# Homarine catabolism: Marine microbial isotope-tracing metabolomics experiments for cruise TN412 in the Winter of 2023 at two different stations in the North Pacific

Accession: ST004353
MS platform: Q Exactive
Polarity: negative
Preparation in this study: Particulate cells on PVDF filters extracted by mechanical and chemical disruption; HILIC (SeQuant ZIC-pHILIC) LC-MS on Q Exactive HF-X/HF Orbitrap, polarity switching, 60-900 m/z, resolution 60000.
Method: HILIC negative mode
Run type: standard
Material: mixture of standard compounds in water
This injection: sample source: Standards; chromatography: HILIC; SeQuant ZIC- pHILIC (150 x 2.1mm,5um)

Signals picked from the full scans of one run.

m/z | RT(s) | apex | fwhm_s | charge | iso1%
103.029 | 208 | 9.6e4 | 8 | - | -
180.077 | 208 | 9.1e4 | 6 | - | -
229.084 | 208 | 8.9e4 | 12 | - | -
189.089 | 208 | 8.1e4 | 15 | - | -
154.061 | 208 | 7.8e4 | 34 | - | -
170.047 | 208 | 7.7e4 | 24 | - | -
61.027 | 208 | 7.6e4 | 24 | - | -
97.003 | 208 | 7.6e4 | 9 | - | -
152.082 | 208 | 7.6e4 | 14 | - | -
141.066 | 208 | 7.2e4 | 31 | - | -
96.019 | 208 | 7.1e4 | 14 | - | -
154.087 | 208 | 6.9e4 | 27 | - | -
71.013 | 208 | 6.8e4 | 32 | - | -
212.132 | 208 | 6.5e4 | 14 | - | -
73.016 | 208 | 6.1e4 | 20 | - | -
174.042 | 208 | 5.3e4 | 11 | - | -
141.030 | 208 | 4.6e4 | 14 | - | -
198.078 | 208 | 4.4e5 | 6 | - | -
108.019 | 208 | 4.3e5 | 9 | - | -
116.024 | 208 | 4.1e5 | 7 | - | -
67.029 | 208 | 3.9e5 | 14 | - | -
93.008 | 208 | 3.4e5 | 9 | - | -
99.019 | 208 | 3.3e5 | 13 | - | -
190.073 | 208 | 3.0e5 | 8 | - | -
74.024 | 208 | 2.9e5 | 33 | - | -
160.051 | 208 | 2.8e5 | 7 | - | -
210.078 | 208 | 2.8e5 | 6 | - | -
161.046 | 208 | 2.7e5 | 6 | - | -
185.083 | 208 | 2.7e5 | 6 | - | -
216.089 | 208 | 2.7e5 | 6 | - | -
174.078 | 208 | 2.6e5 | 6 | - | -
164.082 | 208 | 2.5e5 | 7 | - | -
184.062 | 208 | 2.5e5 | 14 | - | -
160.062 | 208 | 2.4e5 | 7 | - | -
146.035 | 208 | 2.3e5 | 10 | - | -
165.077 | 208 | 2.2e5 | 18 | - | -
98.035 | 208 | 2.1e5 | 10 | - | -
137.035 | 208 | 2.0e5 | 10 | - | -
191.093 | 208 | 2.0e5 | 18 | - | -
117.020 | 208 | 1.9e5 | 6 | - | -
142.040 | 208 | 1.8e5 | 9 | - | -
204.089 | 208 | 1.8e5 | 5 | - | -
95.060 | 208 | 1.8e5 | 15 | - | -
147.030 | 208 | 1.7e5 | 5 | - | -
122.071 | 208 | 1.7e5 | 14 | - | -
176.082 | 208 | 1.6e5 | 6 | - | -
164.046 | 208 | 1.6e5 | 8 | - | -
140.046 | 208 | 1.6e5 | 5 | - | -
201.078 | 208 | 1.5e5 | 8 | - | -
211.074 | 208 | 1.5e5 | 6 | - | -
199.073 | 208 | 1.4e5 | 9 | - | -
137.046 | 208 | 1.3e5 | 11 | - | -
93.045 | 208 | 1.3e5 | 14 | - | -
94.004 | 208 | 1.3e5 | 8 | - | -
85.040 | 208 | 1.3e5 | 7 | - | -
150.030 | 208 | 1.2e5 | 19 | - | -
239.105 | 208 | 1.2e5 | 10 | - | -
200.057 | 208 | 1.1e5 | 14 | - | -
201.089 | 208 | 1.1e5 | 25 | - | -
178.073 | 208 | 1.1e5 | 7 | - | -
199.062 | 208 | 9.9e4 | 7 | - | -
176.057 | 208 | 9.8e4 | 8 | - | -
224.094 | 208 | 8.8e4 | 21 | - | -
149.071 | 208 | 8.0e4 | 21 | - | -
241.084 | 208 | 7.5e4 | 14 | - | -
164.057 | 208 | 7.4e4 | 7 | - | -
93.020 | 208 | 7.3e4 | 7 | - | -
270.111 | 208 | 6.3e4 | 7 | - | -
257.116 | 208 | 6.0e4 | 24 | - | -
253.085 | 208 | 6.0e4 | 8 | - | -
87.044 | 209 | 3.6e5 | 91 | - | -
76.987 | 209 | 2.6e5 | 9 | - | -
143.035 | 209 | 1.3e5 | 11 | - | -
166.062 | 209 | 1.3e5 | 36 | - | -
214.109 | 209 | 6.2e4 | 20 | - | -
215.069 | 209 | 6.1e4 | 42 | - | -
226.957 | 209 | 5.0e4 | 7 | - | -
93.019 | 210 | 6.0e4 | 46 | - | -
148.112 | 210 | 4.8e4 | 52 | - | -
61.017 | 211 | 3.0e5 | 13 | - | -
239.140 | 211 | 6.5e4 | 114 | - | -
127.050 | 212 | 1.6e5 | 23 | - | -
139.050 | 212 | 1.5e5 | 16 | - | -
226.054 | 212 | 1.2e5 | 16 | - | -
99.055 | 212 | 9.4e4 | 9 | - | -
192.089 | 212 | 7.8e4 | 13 | - | -
220.084 | 212 | 6.4e4 | 12 | - | -
119.043 | 214 | 5.3e4 | 7 | - | -
61.004 | 215 | 5.8e4 | 13 | - | -
283.637 | 215 | 4.9e4 | 66 | - | -
158.035 | 216 | 1.0e5 | 29 | - | -
272.019 | 216 | 4.9e4 | 5 | - | -
188.083 | 216 | 4.8e4 | 7 | - | -
149.059 | 217 | 1.6e5 | 15 | - | -
87.008 | 217 | 4.7e4 | 6 | - | -
127.050 | 217 | 1.1e5 | 5 | - | -
170.996 | 217 | 7.4e4 | 24 | - | -
73.016 | 217 | 5.8e4 | 10 | - | -
166.957 | 217 | 5.3e4 | 13 | - | -
211.058 | 218 | 1.2e5 | 24 | - | -
61.017 | 221 | 3.5e5 | 11 | - | -
61.001 | 222 | 2.8e5 | 9 | - | -
228.932 | 223 | 1.6e5 | 77 | - | -
184.007 | 223 | 5.8e4 | 20 | - | -
211.278 | 223 | 5.6e4 | 14 | - | -
473.283 | 223 | 4.8e4 | 19 | - | -
212.876 | 223 | 4.7e4 | 12 | - | -
283.630 | 225 | 4.7e4 | 19 | - | -
90.970 | 227 | 5.6e4 | 21 | - | -
123.011 | 228 | 2.5e5 | 16 | - | -
179.997 | 229 | 5.4e4 | 23 | - | -
158.035 | 229 | 5.2e4 | 9 | - | -
226.954 | 229 | 4.9e4 | 14 | - | -
146.965 | 230 | 8.5e4 | 24 | - | -
311.169 | 230 | 5.8e4 | 12 | - | -
212.131 | 230 | 5.2e4 | 14 | - | -
251.105 | 230 | 4.6e4 | 7 | - | -
213.074 | 231 | 1.9e5 | 6 | - | -
211.912 | 231 | 6.6e4 | 10 | - | -
76.969 | 232 | 2.4e5 | 50 | - | -
80.024 | 232 | 7.4e4 | 14 | - | -
122.054 | 232 | 6.9e4 | 31 | - | -
71.013 | 232 | 6.6e4 | 8 | - | -
175.098 | 232 | 6.3e4 | 6 | - | -
114.935 | 232 | 5.8e4 | 17 | - | -
293.176 | 232 | 5.7e4 | 21 | - | -
176.046 | 232 | 5.7e4 | 24 | - | -
192.078 | 232 | 5.0e4 | 6 | - | -
132.019 | 233 | 6.8e4 | 15 | - | -
226.073 | 234 | 5.6e4 | 20 | - | -
214.082 | 235 | 1.4e5 | 10 | - | -
152.082 | 235 | 6.1e4 | 31 | - | -
100.003 | 235 | 5.4e4 | 8 | - | -
143.082 | 235 | 5.3e4 | 5 | - | -
151.039 | 235 | 5.1e4 | 14 | - | -
231.100 | 237 | 5.3e4 | 16 | - | -
123.067 | 237 | 2.1e5 | 27 | - | -
94.040 | 237 | 1.5e5 | 19 | - | -
123.019 | 237 | 1.1e5 | 14 | - | -
64.018 | 237 | 7.5e4 | 9 | - | -
96.032 | 237 | 6.5e4 | 10 | - | -
123.030 | 237 | 6.3e4 | 27 | - | -
68.024 | 237 | 6.0e4 | 23 | - | -
114.934 | 237 | 5.3e4 | 7 | - | -
160.087 | 237 | 5.2e4 | 7 | - | -
199.170 | 237 | 4.8e4 | 14 | - | -
214.109 | 237 | 4.7e4 | 17 | - | -
87.044 | 238 | 2.9e5 | 12 | - | -
84.019 | 238 | 1.7e5 | 18 | - | -
108.044 | 238 | 6.5e4 | 35 | - | -
108.019 | 239 | 3.3e5 | 17 | - | -
122.071 | 239 | 1.3e5 | 37 | - | -
187.081 | 239 | 7.1e4 | 29 | - | -
87.008 | 239 | 6.7e4 | 19 | - | -
96.019 | 239 | 5.9e4 | 12 | - | -
215.105 | 239 | 5.0e4 | 15 | - | -
185.058 | 239 | 5.0e4 | 5 | - | -
182.047 | 240 | 7.7e4 | 36 | - | -
136.990 | 240 | 7.2e4 | 10 | - | -
172.051 | 240 | 6.2e4 | 20 | - | -
61.004 | 241 | 8.0e4 | 14 | - | -
212.017 | 241 | 5.3e4 | 61 | - | -
71.013 | 241 | 4.9e4 | 5 | - | -
312.012 | 242 | 4.9e4 | 9 | - | -
185.046 | 242 | 4.7e4 | 21 | - | -
125.035 | 243 | 2.0e5 | 10 | - | -
151.039 | 243 | 6.0e4 | 22 | - | -
201.089 | 244 | 1.4e5 | 20 | - | -
61.002 | 244 | 1.3e5 | 6 | - | -
151.070 | 244 | 6.8e4 | 27 | - | -
257.116 | 244 | 5.5e4 | 16 | - | -
215.068 | 244 | 5.1e4 | 36 | - | -
240.100 | 245 | 6.9e4 | 16 | - | -
197.083 | 245 | 6.4e4 | 26 | - | -
119.043 | 245 | 6.1e4 | 20 | - | -
166.957 | 245 | 5.6e4 | 64 | - | -
135.055 | 246 | 2.2e5 | 19 | - | -
119.024 | 246 | 1.8e5 | 21 | - | -
191.057 | 246 | 9.2e4 | 18 | - | -
334.897 | 246 | 7.8e4 | 58 | - | -
172.070 | 246 | 7.3e4 | 15 | - | -
170.047 | 246 | 6.7e4 | 38 | - | -
97.003 | 246 | 6.4e4 | 49 | - | -
158.055 | 246 | 6.2e4 | 15 | - | -
126.066 | 246 | 5.6e4 | 20 | - | -
252.100 | 246 | 5.3e4 | 22 | - | -
73.016 | 247 | 6.3e4 | 28 | - | -
232.084 | 247 | 6.2e4 | 23 | - | -
114.934 | 247 | 5.4e4 | 8 | - | -
266.116 | 247 | 5.3e4 | 4 | - | -
178.081 | 247 | 5.2e4 | 16 | - | -
72.992 | 248 | 6.6e4 | 60 | - | -
151.012 | 249 | 7.0e4 | 13 | - | -
172.994 | 249 | 5.6e4 | 7 | - | -
205.073 | 252 | 8.4e4 | 31 | - | -
159.030 | 252 | 8.1e4 | 6 | - | -
132.039 | 252 | 7.0e4 | 20 | - | -
163.070 | 252 | 6.5e4 | 7 | - | -
96.032 | 252 | 5.4e4 | 15 | - | -
61.001 | 253 | 3.2e5 | 21 | - | -
